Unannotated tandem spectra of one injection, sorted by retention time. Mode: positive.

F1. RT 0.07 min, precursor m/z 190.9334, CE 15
104.959[200]  107.045[108]  107.050[664]  116.964[253]  131.914[211]  132.904[999]  133.912[384]  134.900[519]  135.043[253]  148.112[373]  150.912[440]  165.070[400]  168.926[200]  169.110[360]  175.919[280]

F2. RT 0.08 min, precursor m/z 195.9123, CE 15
118.964[785]  120.954[535]  132.899[606]  133.914[820]  136.829[642]  136.930[500]  139.953[999]  149.905[606]  168.906[678]

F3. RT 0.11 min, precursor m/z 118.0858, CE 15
101.344[838]  110.642[999]

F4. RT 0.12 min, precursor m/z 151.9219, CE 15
136.931[999]

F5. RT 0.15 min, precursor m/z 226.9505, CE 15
128.910[188]  130.923[123]  132.904[999]  140.898[153]  141.910[156]  148.913[197]  149.906[827]  150.912[898]  151.918[123]  153.916[319]  157.207[197]  164.933[121]  167.917[467]  185.159[136]  189.869[115]  194.906[287]  194.960[221]  196.875[205]  208.941[237]  209.940[195]

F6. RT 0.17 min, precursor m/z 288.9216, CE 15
109.971[229]  116.928[278]  128.870[295]  128.874[295]  136.108[156]  146.868[205]  165.973[279]  171.855[156]  178.015[172]  188.842[156]  202.894[197]  209.875[999]  210.189[434]  210.873[537]  210.881[397]  211.262[156]  211.866[303]  212.876[423]  213.883[434]  214.826[188]  230.884[164]  231.906[442]  232.904[311]  236.858[174]  242.862[262]  248.970[279]  250.829[279]  262.155[254]

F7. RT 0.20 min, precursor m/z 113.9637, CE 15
113.962[999]

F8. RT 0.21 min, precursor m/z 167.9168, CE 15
108.999[999]  118.944[853]  123.957[753]  152.064[953]

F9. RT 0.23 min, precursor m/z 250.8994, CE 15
109.024[466]  130.907[642]  133.910[404]  134.049[452]  140.922[880]  142.920[523]  149.062[357]  149.907[566]  150.915[880]  150.987[357]  151.901[452]  157.992[357]  166.057[452]  166.917[333]  167.871[714]  168.928[452]  172.865[809]  173.797[398]  178.908[999]  178.942[619]  179.083[476]  186.908[642]  187.832[523]  194.906[234]  194.912[503]  199.933[428]  202.845[357]  206.881[595]

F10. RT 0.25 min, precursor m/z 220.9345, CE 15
106.053[293]  111.895[163]  114.154[282]  122.086[185]  128.907[326]  130.066[315]  130.906[369]  132.905[746]  133.913[999]  134.913[391]  147.981[261]  149.903[174]  150.915[213]  151.920[163]  166.933[500]  171.926[185]  178.794[163]  208.063[206]  218.090[250]

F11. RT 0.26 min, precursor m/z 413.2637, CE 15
137.018[599]  144.934[440]  145.929[859]  146.063[480]  176.027[699]  188.865[460]  189.857[619]  233.860[400]  243.793[380]  245.095[779]  249.843[380]  258.826[779]  260.773[500]  262.792[599]  283.776[679]  287.781[599]  289.786[420]  299.755[999]  312.117[639]  312.805[619]  313.850[440]  331.786[619]  332.762[460]  346.809[619]  353.758[719]  355.801[679]  379.759[539]  395.671[839]

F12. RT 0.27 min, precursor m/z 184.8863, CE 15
122.958[394]  128.905[368]  132.902[946]  133.021[362]  133.028[542]  138.947[841]  138.955[394]  140.972[421]  141.043[596]  142.068[473]  149.905[500]  150.912[421]  150.949[421]  156.886[368]  156.962[999]  172.199[705]  173.085[683]

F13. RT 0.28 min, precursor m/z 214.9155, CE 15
123.921[999]  133.917[895]  140.911[597]  140.919[407]  141.072[407]  149.905[542]  149.923[570]  160.865[461]  182.949[380]

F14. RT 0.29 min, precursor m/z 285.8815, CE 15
117.937[35]  127.898[45]  165.020[43]  169.931[33]  178.073[43]  182.939[38]  185.907[48]  185.924[56]  188.854[33]  192.870[94]  202.900[39]  207.874[49]  209.874[999]  210.873[119]  210.882[38]  211.872[66]  212.844[90]  214.855[33]  219.136[41]  226.904[98]  227.883[235]  229.873[65]  239.266[49]  240.877[91]  247.844[33]  250.896[35]  250.970[39]  268.903[33]

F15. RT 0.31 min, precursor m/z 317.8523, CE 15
116.930[396]  132.905[377]  134.943[773]  136.931[471]  140.921[659]  141.042[716]  144.131[584]  148.178[622]  172.868[829]  178.891[396]  186.923[584]  201.856[377]  210.876[641]  215.829[792]  225.895[547]  231.839[434]  232.829[999]  237.268[358]  240.837[415]  245.737[659]  249.045[358]  260.037[415]  261.826[641]  275.875[358]  276.882[377]  284.844[490]  284.877[622]  285.841[415]

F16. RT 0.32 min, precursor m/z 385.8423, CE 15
140.068[381]  156.893[418]  203.866[340]  214.863[381]  224.831[327]  226.839[418]  229.863[309]  234.920[418]  240.891[309]  250.847[999]  267.832[490]  275.712[436]  277.816[345]  279.828[418]  282.799[472]  298.863[581]  299.850[490]  300.816[472]  300.979[309]  309.801[908]  320.932[490]  323.826[400]  326.796[327]  327.168[381]  329.804[309]  336.864[345]  341.825[527]  371.792[781]

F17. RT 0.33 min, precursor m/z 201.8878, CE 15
129.137[772]  132.904[545]  144.867[409]  150.915[340]  156.891[431]  162.917[568]  162.940[726]  163.073[749]  163.928[318]  165.889[613]  167.918[545]  168.920[408]  190.883[999]

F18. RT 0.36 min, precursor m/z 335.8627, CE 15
140.959[262]  144.913[427]  157.902[242]  171.857[999]  180.919[213]  189.870[378]  190.913[192]  191.826[194]  193.839[194]  194.104[194]  206.901[572]  214.983[233]  224.910[222]  232.822[194]  234.828[184]  234.870[416]  242.838[290]  248.820[262]  256.885[233]  259.818[359]  272.839[213]  273.846[398]  274.842[233]  276.873[388]  279.858[446]  312.044[281]  317.169[388]  319.821[223]

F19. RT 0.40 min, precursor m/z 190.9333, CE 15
104.961[153]  109.987[139]  116.930[337]  119.021[189]  122.945[93]  130.904[139]  132.903[999]  133.907[139]  133.912[67]  134.901[67]  135.044[270]  158.919[94]  160.111[166]  162.875[63]  168.925[103]  173.939[99]

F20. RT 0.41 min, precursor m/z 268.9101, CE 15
110.072[528]  122.948[634]  128.894[405]  135.002[405]  138.903[493]  155.856[792]  156.860[493]  171.855[406]  181.922[757]  189.867[440]  198.927[598]  202.810[387]  206.896[440]  207.879[370]  208.825[440]  209.874[844]  210.089[405]  210.881[999]  211.887[721]  212.879[405]  216.896[528]  218.887[545]  221.875[510]  222.873[598]  224.910[545]  225.125[510]  233.857[440]  235.860[387]

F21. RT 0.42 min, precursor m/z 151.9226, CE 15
116.928[681]  118.921[999]

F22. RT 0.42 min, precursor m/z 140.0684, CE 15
114.682[999]

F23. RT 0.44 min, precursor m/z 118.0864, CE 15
100.128[738]  101.452[999]  108.521[519]  115.092[962]

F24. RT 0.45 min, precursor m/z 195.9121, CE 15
106.964[513]  107.048[513]  120.955[999]  122.950[864]  132.904[432]  133.908[378]  138.949[513]  151.059[729]  157.971[702]  165.072[486]  169.988[972]  187.986[621]  194.088[486]

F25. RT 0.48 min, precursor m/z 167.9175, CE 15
104.958[869]  116.929[695]  119.554[608]  122.960[999]

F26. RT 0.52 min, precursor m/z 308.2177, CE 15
111.041[44]  112.112[49]  113.115[64]  114.059[49]  118.885[62]  129.140[59]  134.893[43]  171.857[84]  186.136[68]  192.869[95]  194.868[58]  199.830[39]  202.839[53]  207.878[53]  209.873[999]  210.870[127]  210.881[115]  210.887[68]  211.873[48]  216.123[112]  227.881[290]  228.877[39]  239.157[42]  250.900[279]  251.903[72]  268.911[107]  276.911[47]  290.211[49]

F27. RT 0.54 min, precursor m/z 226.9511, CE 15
111.968[239]  132.903[159]  132.910[79]  133.891[70]  133.904[218]  134.912[100]  140.031[85]  140.912[164]  147.923[114]  148.923[80]  149.905[999]  150.909[146]  150.915[83]  151.902[130]  151.912[95]  152.047[90]  156.892[443]  158.891[224]  167.871[75]  169.915[103]  173.925[135]  188.825[399]  193.985[114]  200.127[115]

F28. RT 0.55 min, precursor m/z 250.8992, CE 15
120.961[530]  120.975[323]  124.086[612]  132.903[816]  133.912[714]  135.910[387]  136.000[347]  136.907[326]  144.868[347]  145.104[530]  145.878[571]  150.916[550]  151.902[428]  151.921[428]  158.890[469]  161.068[999]  166.097[465]  168.925[408]  172.868[367]  176.897[612]  178.095[347]  185.886[449]  203.069[612]  206.176[469]  211.028[387]  216.857[326]  227.118[612]  231.128[326]

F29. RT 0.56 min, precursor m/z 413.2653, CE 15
141.064[728]  187.828[525]  194.884[593]  196.887[610]  224.846[863]  225.913[406]  250.804[474]  250.836[339]  254.841[491]  260.773[406]  265.807[999]  273.823[525]  276.124[423]  278.143[372]  279.138[339]  283.814[406]  301.136[356]  306.770[423]  307.805[508]  323.800[372]  327.944[423]  338.754[762]  339.748[474]  343.248[559]  347.815[372]  350.764[508]  355.803[847]  371.833[372]

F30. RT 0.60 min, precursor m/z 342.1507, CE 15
118.062[113]  125.955[235]  144.931[108]  162.079[528]  171.108[132]  179.995[141]  181.005[127]  187.831[104]  189.844[119]  189.848[159]  191.080[377]  196.023[94]  197.034[141]  207.841[231]  212.040[146]  233.836[203]  238.858[99]  239.996[122]  240.080[212]  255.082[207]  256.066[911]  258.074[179]  260.871[151]  283.044[132]  283.076[999]  283.083[180]  284.802[132]  307.984[127]

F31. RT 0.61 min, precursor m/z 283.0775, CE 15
106.066[365]  110.072[999]  124.994[462]  126.005[577]  126.879[558]  129.125[576]  151.022[346]  154.018[418]  156.074[423]  159.116[385]  167.084[616]  172.864[269]  174.894[462]  194.876[442]  196.995[289]  201.088[423]  203.946[289]  208.904[539]  209.876[577]  211.090[289]  213.886[289]  227.875[269]  242.115[308]  247.805[462]  250.902[385]  255.075[365]  256.068[500]  283.076[365]

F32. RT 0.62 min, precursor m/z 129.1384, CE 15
112.112[999]

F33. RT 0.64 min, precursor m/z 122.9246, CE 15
101.073[999]  103.040[524]  104.061[421]  104.975[400]  105.947[768]  106.078[475]  109.055[649]  110.910[624]  112.989[375]

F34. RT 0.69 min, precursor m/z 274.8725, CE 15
112.894[566]  112.899[266]  114.894[353]  122.095[292]  122.101[430]  128.071[384]  130.031[215]  130.048[246]  130.084[891]  133.095[261]  136.110[230]  142.947[277]  156.883[261]  169.107[430]  171.036[292]  173.048[999]  195.109[430]  198.972[476]  201.044[668]  201.052[345]  201.936[400]  204.935[461]  214.054[661]  244.903[292]

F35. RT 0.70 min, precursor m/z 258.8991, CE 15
104.108[948]  112.899[113]  124.999[999]  127.064[128]  166.063[133]  166.091[169]  167.216[77]  184.069[92]  184.076[149]  184.151[82]  185.960[77]  201.092[169]  245.830[102]

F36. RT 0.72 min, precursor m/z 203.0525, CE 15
102.123[370]  104.048[359]  108.066[500]  110.056[391]  112.110[569]  113.025[340]  117.013[470]  118.108[409]  121.093[460]  126.875[449]  128.132[420]  131.139[360]  132.057[539]  142.075[430]  143.931[430]  147.119[559]  148.058[498]  149.100[699]  150.198[420]  166.995[410]  174.172[460]  180.940[749]  181.060[999]  182.882[380]  188.168[559]  198.982[509]  200.897[559]  201.223[519]

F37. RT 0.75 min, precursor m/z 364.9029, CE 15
143.032[535]  203.052[999]  244.078[383]  244.086[137]  305.080[397]  305.088[275]  306.086[123]  347.093[607]

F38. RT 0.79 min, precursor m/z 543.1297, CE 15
543.130[999]

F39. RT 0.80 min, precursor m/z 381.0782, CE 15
138.056[393]  153.959[265]  156.042[619]  160.030[319]  178.040[334]  180.905[236]  191.043[275]  194.015[423]  194.939[373]  210.833[491]  214.846[393]  216.019[226]  220.056[294]  223.027[334]  233.052[334]  266.092[285]  268.049[343]  268.059[544]  270.744[413]  272.958[413]  303.146[432]  305.286[295]  307.015[236]  308.065[324]  321.062[383]  341.026[580]  379.428[531]  381.077[999]

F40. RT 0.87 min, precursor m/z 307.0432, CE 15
107.047[98]  142.842[92]  152.979[78]  174.039[360]  175.002[999]  175.022[271]  175.042[101]  178.099[110]  190.120[80]  192.988[82]  193.778[83]  195.865[107]  198.945[114]  199.919[92]  208.011[85]  213.125[90]  217.151[81]  225.121[98]  231.879[90]  243.002[85]  248.122[114]  250.841[118]  268.059[80]  278.222[83]  282.904[105]  293.047[78]  304.218[96]  307.041[450]

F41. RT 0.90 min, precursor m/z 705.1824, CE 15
180.904[6]  185.960[11]  196.879[18]  201.933[25]  207.015[6]  212.850[24]  218.860[20]  222.989[11]  234.834[7]  236.833[6]  268.033[6]  270.919[6]  286.885[5]  298.997[7]  320.981[7]  336.786[6]  344.996[26]  386.004[7]  399.870[6]  427.944[7]  435.034[6]  468.865[6]  483.106[10]  622.037[6]  636.861[7]  645.176[6]  645.268[8]  705.182[999]

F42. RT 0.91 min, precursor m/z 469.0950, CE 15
124.936[459]  165.967[200]  180.898[260]  185.981[328]  192.001[153]  194.000[140]  196.876[999]  201.934[423]  207.053[170]  209.009[162]  214.010[179]  218.863[471]  218.936[149]  222.989[430]  226.072[145]  234.838[162]  234.918[140]  236.829[183]  250.809[208]  255.898[162]  268.895[166]  283.269[145]  304.833[281]  310.783[217]  317.080[174]  335.952[153]  422.001[200]  469.089[264]

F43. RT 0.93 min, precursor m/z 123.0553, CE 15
102.089[14]  102.981[30]  106.029[33]  106.919[23]  108.862[30]  111.039[15]  111.136[37]  113.929[34]  113.953[12]  115.916[23]  115.983[37]  117.089[21]  123.056[999]

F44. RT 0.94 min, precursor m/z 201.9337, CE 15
100.041[637]  101.986[425]  107.060[298]  117.135[999]  118.076[978]  123.095[380]  129.871[553]  142.916[574]  154.943[340]  158.129[298]  177.070[340]  182.984[383]

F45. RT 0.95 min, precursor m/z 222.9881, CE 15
105.109[128]  122.057[166]  135.093[999]  137.067[228]  138.079[166]  170.072[166]  177.103[184]  181.939[149]  207.026[140]  215.924[131]

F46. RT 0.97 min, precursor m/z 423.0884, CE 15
110.975[205]  110.979[139]  112.894[170]  113.987[133]  124.991[375]  136.929[262]  138.941[191]  153.021[198]  158.994[167]  173.959[123]  182.891[123]  182.996[999]  183.003[219]  185.959[184]  186.988[177]  196.879[174]  201.011[153]  210.888[126]  223.921[235]  243.011[248]  243.020[461]  244.831[170]  261.021[146]  269.046[198]  327.021[205]  365.108[194]  365.204[174]  382.239[153]

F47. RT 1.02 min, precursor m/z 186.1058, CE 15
100.020[34]  100.078[69]  127.032[999]  128.034[80]  129.027[42]  171.150[34]  186.103[85]

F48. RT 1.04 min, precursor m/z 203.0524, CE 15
100.041[197]  101.016[250]  103.015[167]  112.110[210]  112.114[999]  113.938[198]  116.070[156]  117.075[198]  128.104[261]  130.088[542]  138.051[198]  138.059[156]  144.102[302]  144.956[354]  145.912[209]  155.059[146]  158.080[365]  158.127[261]  160.075[198]  161.896[229]  165.914[250]  170.052[229]  181.234[219]  185.070[226]

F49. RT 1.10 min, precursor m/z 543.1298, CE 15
126.068[18]  136.062[102]  146.983[23]  159.025[31]  162.074[23]  184.070[20]  184.075[17]  200.926[25]  207.830[21]  218.861[19]  230.008[17]  244.168[26]  245.042[18]  247.919[22]  318.891[21]  333.993[20]  341.963[18]  343.959[17]  408.003[21]  408.991[18]  413.988[17]  415.002[21]  426.738[18]  429.058[17]  445.981[19]  513.904[18]  525.918[16]  543.130[999]

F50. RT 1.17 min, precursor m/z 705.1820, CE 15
118.087[9]  124.936[10]  150.983[10]  218.900[12]  263.928[15]  301.987[11]  318.932[13]  365.111[14]  371.914[11]  404.001[10]  459.984[10]  473.217[10]  475.000[11]  509.295[12]  516.239[17]  520.888[14]  526.944[11]  531.610[10]  532.795[10]  539.019[14]  562.374[23]  583.949[10]  604.918[15]  627.239[13]  645.185[10]  648.774[10]  662.563[10]  705.184[999]

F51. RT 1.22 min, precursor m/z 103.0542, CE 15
100.747[330]  103.057[999]

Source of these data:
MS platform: Waters SYNAPT G2-S
